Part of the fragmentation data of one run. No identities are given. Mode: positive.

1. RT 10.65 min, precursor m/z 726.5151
strong (>30%): 724.9865 723.4902 679.4531 621.4148 468.2990 447.2901 409.2699 233.1744 175.1356 117.0953 99.0836

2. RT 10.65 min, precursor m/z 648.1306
strong (>30%): 644.7814 644.4446 629.4258 629.0951 628.7566 621.4195 563.3759 505.3343 496.3260 467.3090 447.2913 438.2915 409.2683 389.2525 380.7485 380.2472 371.2441 313.2006 233.1764 186.1267 175.1355 157.1245 157.1046 137.1095 117.0939 115.0791 108.0899 87.0484
medium (5-30%): 99.0842

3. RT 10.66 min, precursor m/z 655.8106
strong (>30%): 653.6824 653.4320 653.1800 652.9286 547.3614 518.3464 505.3384 496.3316 491.3169 489.3192 467.8111 467.3073 460.8010 460.3014 447.2939 438.7888 438.2878 433.2786 431.7842 431.2794 409.2689 402.2619 389.2525 380.2456 375.2347 373.2406 371.2427 351.2275 175.1337 117.0948
medium (5-30%): 525.3505 518.8420 409.7705 402.7612 344.2185 186.1283

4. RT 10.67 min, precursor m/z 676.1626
strong (>30%): 674.4409 673.4576 673.1262 672.7915 665.4398 563.3746 540.3513 505.3319 482.3132 477.3057 447.2957 438.2928 424.2704 409.2692 402.2567 389.2502 380.2449

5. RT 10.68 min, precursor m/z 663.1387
strong (>30%): 621.4150 505.3361 467.3088 460.3008 447.2937 438.2914 431.2819 409.2687 402.2604 389.2527 117.0937

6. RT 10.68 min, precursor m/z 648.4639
strong (>30%): 621.4173 563.3763 505.3337 496.3310 467.8120 467.3111 447.2956 438.2894 409.7705 409.2677 389.2507 380.2475 351.2271 313.1989 175.1355 117.0940 108.0898 99.0842

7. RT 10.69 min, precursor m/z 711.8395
strong (>30%): 710.2346 709.9857 692.4685 679.4590 663.4523 663.1168 621.4191 563.3721 533.3538 505.3310 475.3097 467.3083 453.2975 447.2927 446.2818 431.2747 409.2684 389.2509 388.2455 233.1767 175.1361 157.1243 117.0932 99.0836

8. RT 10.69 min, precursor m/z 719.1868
strong (>30%): 663.4517 663.1216 662.7826 526.3439 439.2801
medium (5-30%): 717.1435 716.8030 697.4792 697.1389 696.8041 663.7894 555.3640 505.3308 497.8206 497.3162 468.8048 468.3021 467.3083 460.2960 447.2922 439.7806 438.2881 417.2651 410.7623 410.2563 409.2677 402.2629 391.2319 389.2531 388.2427 381.2397 380.2468 333.1904 313.1974 175.1342 117.0938

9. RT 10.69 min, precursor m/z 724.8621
strong (>30%): 722.1551 721.8169 721.4836 721.1494
medium (5-30%): 722.4897 681.4407 679.4648 662.7877 621.4180 584.3878 563.3721 526.3384 505.3330 497.3264 489.3209 475.3047 468.2955 447.2937 439.2819 438.2838 410.2620 409.2650 391.2251 389.2502 380.2501 175.1369 157.1248 117.0930

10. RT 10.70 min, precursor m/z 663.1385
strong (>30%): 621.4161 563.3773 505.3320 460.3021 447.2935 438.2917 431.2791 409.2678 402.2607 389.2523 117.0944

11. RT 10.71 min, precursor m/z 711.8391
strong (>30%): 710.2343 709.4741 679.4579 663.1193 621.4147 563.3747 505.3338 504.3272 475.3090 453.2916 447.2910 446.2848 417.2636 409.2681 405.2456 389.2549 233.1777 175.1357 117.0954

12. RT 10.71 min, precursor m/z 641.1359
strong (>30%): 563.3796 525.3510 505.3338 496.3308 467.3101 447.2934 438.7911 438.2893 409.7714 409.2681 389.2523 380.2473 371.2418 351.2262 175.1349 117.0943
medium (5-30%): 621.4200 554.8732 554.3696 545.3665 525.8538 506.3380 496.8290 467.8128 448.2966 429.2838 380.7520 342.2211 331.2090 322.2052 313.1989 233.1754 186.1256 157.1248 157.1069 99.0836

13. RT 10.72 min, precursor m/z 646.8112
strong (>30%): 644.1035 643.7690 643.4384 622.4226 621.4184 563.3757 525.3516 505.3339 496.8298 496.3295 467.8096 467.3084 447.2937 438.7925 438.2876 409.7703 409.2691 389.2528 380.2483 371.2436 351.2269 233.1775 175.1364 117.0938 115.0785
medium (5-30%): 186.1264

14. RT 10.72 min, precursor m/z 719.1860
strong (>30%): 717.4785 717.1425 697.8087 697.4788 697.1415 696.8093 663.4539 663.1188 662.7841 526.3445 497.3205 468.8008 468.2964 439.2783 438.2858 410.2590 409.2668 380.2472 117.0945
medium (5-30%): 716.8016 663.7866 555.3611 497.8243 496.3301 467.3057 460.3018 447.2931 391.2303 381.2378 351.2238 333.1891 233.1767 186.1281 177.1163 175.1343 157.1258

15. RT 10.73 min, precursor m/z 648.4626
strong (>30%): 646.1809 645.9271 645.6785 645.4252 621.4173 563.3778 525.3514 505.3350 496.3284 467.3080 447.2957 438.2881 409.2672 389.2519 117.0947

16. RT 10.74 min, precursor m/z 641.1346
strong (>30%): 621.4177 525.3501 505.3345 496.3302 467.8117 467.3108 447.2924 438.7900 438.2894 409.7697 409.2668 389.2520 380.2455 351.2268 313.1993 117.0936
medium (5-30%): 603.4083 583.3949 563.3738 554.8755 554.3721 525.8536 496.8326 495.3243 458.3020 429.2818 390.2552 380.7491 371.2428 342.2203 331.2108 322.2042 233.1754 186.1256 175.1352 157.1075

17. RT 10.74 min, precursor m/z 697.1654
strong (>30%): 680.4571 679.4621 678.6954 678.4556 677.7969 677.4556 648.4424 621.4141 593.3860 511.3378 505.3356 482.3092 477.3002 453.2967 447.2954 438.2847 424.2698 419.2650 409.2704 389.2528 380.2509 233.1752 186.1259 175.1329 157.1265 117.0951 108.0892

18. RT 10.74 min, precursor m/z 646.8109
strong (>30%): 643.7701 643.4398 621.4200 563.3780 505.3358 496.8356 496.3315 467.8120 467.3113 447.2930 438.2879 409.7676 409.2672 389.2520 380.2449 371.2415 351.2287 313.1987 175.1356 117.0934
medium (5-30%): 525.3527 448.2964

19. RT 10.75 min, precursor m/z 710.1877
strong (>30%): 707.1420 706.8088 706.4700 563.3729 505.3348 504.3266 475.3058 447.2939 446.2843 438.2904
medium (5-30%): 707.4704 695.4540 679.4550 637.4157 621.4162 533.3466 417.2657 409.2656 389.2514 388.2430 351.2276 175.1363 117.0941

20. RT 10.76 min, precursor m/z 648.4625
strong (>30%): 646.4327 646.1799 645.9290 645.6761 645.4267 621.4181 563.3757 505.3346 496.3301 467.3086 447.2931 438.2893 409.2678 389.2520 380.2463 117.0949

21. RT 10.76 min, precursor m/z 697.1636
strong (>30%): 679.4592 651.4301 648.7755 621.4187 563.3745 505.3344 482.3154 467.3081 447.2922 438.2896 424.7751 424.2750 409.2691 395.2535 389.2525 371.2418 366.2333 175.1377 157.1250 117.0951

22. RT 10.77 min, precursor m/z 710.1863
strong (>30%): 707.4749 707.1440 706.8073 706.4761 563.3758 505.3298 447.2946 446.2916 438.2871 389.2486 117.0942
medium (5-30%): 695.4524 679.4572 621.4216 504.3299 496.3305 475.3061 467.3119 417.2678 388.2462 313.2001

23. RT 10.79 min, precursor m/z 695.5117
strong (>30%): 692.8004 692.4698 692.1378 679.4581 648.7748 648.4424 648.1081 621.4162 563.3809 511.3359 505.3362 482.3153 477.3047 467.3071 453.2880 447.2914 424.2712 409.2712 395.2547 389.2517 233.1773 175.1352 117.0932 99.0848
medium (5-30%): 693.1461 593.3876 438.2903 419.2622 366.2337 108.0903

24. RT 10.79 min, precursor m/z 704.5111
strong (>30%): 702.9758 702.8016 702.4644 702.1331 682.7998 682.4634 682.1304 648.7764 648.4460 648.1100 533.3495 505.3316 504.3276 475.3047 467.3117 463.2885 447.2952 446.2886 438.2910 417.2661 409.2683 389.2495 117.0944
medium (5-30%): 679.4610 563.3754 525.3524 504.8268 496.3333 475.8060 446.7905 405.2459 388.2470 380.2426 351.2260 347.2068 186.1273

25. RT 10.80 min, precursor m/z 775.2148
strong (>30%): 773.5118 773.0095 772.7693 772.5086 760.8547 760.5186 760.1789 737.5035 726.4900 712.1573 711.8165 711.4857 697.8171 697.4663 697.1431 696.8044 679.4603 648.7729 648.4395 570.3761 496.3344 483.3028 454.2853 438.2894 431.2898 425.2623 424.7745 409.2679 395.2620 373.2398 133.0889 117.0949 99.0832

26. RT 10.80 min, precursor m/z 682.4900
strong (>30%): 679.4543 679.1998 678.9520 678.6968 663.4548 663.1156 662.7840 447.2957 175.1363 117.0939 108.0897
medium (5-30%): 680.4625 667.4435 667.2128 666.4583 663.7950 621.4110 563.3772 547.3663 505.3358 489.3215 460.2961 433.2786 419.2639 409.2711 389.2506 233.1777 157.1249 137.1088 99.0851 87.0479

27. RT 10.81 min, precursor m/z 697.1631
strong (>30%): 621.4198 563.3733 540.3592 511.3374 505.3339 482.3157 467.3084 453.2926 447.2928 438.2897 424.2739 175.1342

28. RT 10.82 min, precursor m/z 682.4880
strong (>30%): 679.4568 679.2062 678.9489 665.4376 663.4509 663.1180 662.7825 621.4197 505.3312 175.1365 117.0942 108.0897
medium (5-30%): 680.4638 678.6985 563.3717 518.3447 489.3237 487.3241 467.3163 447.2915 433.2776 431.2857 402.2622 389.2505 380.2493 331.2112 157.1258

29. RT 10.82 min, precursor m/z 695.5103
strong (>30%): 693.7111 693.4596 693.2069 692.9631 692.8036 692.4668 692.1373 679.4622 651.4261 648.4434 621.4212 569.3840 563.3762 511.3344 505.3370 496.3318 482.3131 477.3041 467.3106 453.2922 447.2940 438.7895 438.2897 424.2742 395.2495 389.2506 380.2509 366.2359 361.2234 117.0942

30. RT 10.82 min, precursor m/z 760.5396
strong (>30%): 758.5142 758.2527 757.5179 753.4912 745.8287 740.8346 737.5064 711.8137 711.4860 697.4734 697.1476 696.8122 682.1301 679.4572 667.4285 577.3666 519.3309 497.3210 489.3258 468.3027 461.2963 447.2943 446.2801 432.2722 409.2699 403.2478 402.2672 186.1279 117.0956 99.0863

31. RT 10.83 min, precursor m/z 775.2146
strong (>30%): 773.0217 772.7692 760.5225 760.1807 737.4998 712.1560 711.8233 711.4859 697.4691 697.1409 696.8109 679.4584 599.3887 563.3766 505.3376 496.3282 409.2670 175.1362 133.0894 117.0956 99.0841
medium (5-30%): 772.5283 769.4928 745.8339 697.8015 682.1317 665.4434 570.3734 512.3252 489.3182 483.3059 447.2935

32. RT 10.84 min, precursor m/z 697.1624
strong (>30%): 679.4662 621.4231 511.3376 482.3163 453.2953 447.2964 438.2912 424.2746 409.2702 395.2540 389.2533 117.0953

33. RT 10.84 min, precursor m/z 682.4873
strong (>30%): 679.4655 679.2054 678.9526 665.4446 663.1153 662.7891 621.4202 563.3781 518.3463 505.3346 489.3246 460.3021 447.2973 438.2861 433.2749 431.2795 409.2710 402.2626 389.2516 380.2507 375.2378 373.2404 175.1378 157.1261 117.0952

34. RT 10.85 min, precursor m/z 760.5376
strong (>30%): 757.7709 757.5140 745.8448 745.5123 711.8320 711.4803 697.4753 697.1475 682.4681 682.1383 679.4629 607.4070 548.3562 505.3414 491.3154 490.3198 489.3239 467.3148 461.2961 439.2809 409.2710 377.2155 175.1365 117.0955

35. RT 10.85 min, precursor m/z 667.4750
strong (>30%): 648.7772 648.4475 648.1102
medium (5-30%): 664.4566 664.1237 663.7934 663.4532 649.1131 621.4244 563.3779 505.3362 496.3323 467.3136 447.2944 438.2891 409.2723 389.2553 380.2486 313.2015 175.1362 157.1249 117.0960

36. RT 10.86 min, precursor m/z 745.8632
strong (>30%): 737.5138 726.8249 726.4886 726.1635 697.8065 697.4794 697.1450 696.8130 682.4707 468.3002 453.2961 447.2932 175.1378 157.1265 117.0956 99.0841
medium (5-30%): 744.1743 742.5189 682.8082 682.1353 668.1303 621.4182 533.8507 526.3445 511.3339 496.3295 482.8174 453.7949 419.2659 409.2763 395.2549

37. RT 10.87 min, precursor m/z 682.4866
strong (>30%): 679.4644 679.2055 678.9528 621.4209 505.3372 467.3140 447.2956 438.2959 431.2859 409.2732 402.2587 389.2566 117.0945

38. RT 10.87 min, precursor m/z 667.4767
strong (>30%): 663.7931 648.7789 648.4496 648.1106 447.2964 438.2908 409.2727 389.2567
medium (5-30%): 664.1260 649.1155 621.4192 563.3815 525.3541 505.3371 496.3331 467.3112 380.2513 351.2257 331.2133 233.1780 175.1356 137.1103 117.0953

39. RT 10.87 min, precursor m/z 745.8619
strong (>30%): 726.5026 726.1718 697.4792 697.1484 696.8168 682.4753 682.1340 621.4187 555.3700 505.3342 497.3239 468.3015 467.3142 447.2944 410.2603 389.2536 117.0936

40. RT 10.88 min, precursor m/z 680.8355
strong (>30%): 679.1975 678.9551 678.7005 678.4570 678.2100 678.1216 677.9622 677.7960 677.7109 677.4617 665.4469 621.4181 607.4050 563.3810 518.3452 505.3364 489.3262 460.3035 447.2963 438.2926 433.2784 431.7845 431.2839 402.2619 389.2517 373.2448 175.1356 117.0947
medium (5-30%): 547.3625 467.3113 409.2726 380.2476

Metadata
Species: Mus musculus
MS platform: impact
Study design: Fecal metabolomics of mice infected with Trypanosoma cruzi (Chagas disease model) compared with uninfected mice. Feces were collected repeatedly from before infection up to 90 days post-infection.
Material: feces
Time: day 10 post-infection
Health: healthy
Infection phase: post
Latitude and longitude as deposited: 32.84 N, 117.26 W
Method: LC-MS C18 positive ESI, maXis Impact
Extract: 50% methanol
Treatment: uninfected control
